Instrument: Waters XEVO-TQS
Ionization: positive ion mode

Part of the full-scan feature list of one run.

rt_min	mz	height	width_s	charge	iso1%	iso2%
0.58	554.040	1.3e8	3	-	-	-
0.58	609.725	1.3e8	5	-	-	-
0.58	609.789	1.3e8	5	-	-	-
0.58	516.405	1.3e8	5	-	-	-
0.58	516.469	1.3e8	5	-	-	-
0.58	609.853	1.3e8	5	-	-	-
0.58	537.079	1.3e8	5	-	-	-
0.58	516.277	1.3e8	5	-	-	-
0.58	536.951	1.3e8	5	-	-	-
0.58	536.823	1.3e8	5	-	-	-
0.58	516.341	1.3e8	5	-	-	-
0.58	516.213	1.3e8	6	-	-	-
0.58	536.759	1.3e8	5	-	-	-
0.58	515.637	1.3e8	6	-	-	-
0.58	516.597	1.3e8	5	-	-	-
0.58	515.509	1.3e8	10	-	-	-
0.58	516.533	1.3e8	5	-	-	-
0.58	515.701	1.3e8	6	-	-	-
0.58	515.573	1.3e8	7	-	-	-
0.58	516.149	1.3e8	6	-	-	-
0.58	515.765	1.3e8	6	-	-	-
0.58	516.085	1.3e8	6	-	-	-
0.58	516.021	1.3e8	6	-	-	-
0.58	515.957	1.3e8	6	-	-	-
0.58	515.893	1.3e8	6	-	-	-
0.58	515.829	1.3e8	6	-	-	-
0.58	609.917	1.3e8	5	-	-	-
0.58	609.597	1.3e8	5	-	-	-
0.58	609.981	1.3e8	5	-	-	-
0.58	609.533	1.3e8	5	-	-	-
0.58	609.661	1.3e8	5	-	-	-
0.58	610.045	1.3e8	5	-	-	-
0.58	609.469	1.3e8	5	-	-	-
0.58	610.109	1.3e8	5	-	-	-
0.58	609.405	1.2e8	5	-	-	-
0.58	610.173	1.1e8	5	-	-	-
0.58	610.237	1.1e8	5	-	-	-
0.58	536.439	1.1e8	5	-	-	-
0.58	609.341	1.1e8	5	-	-	-
0.58	610.813	9.9e7	5	-	-	-
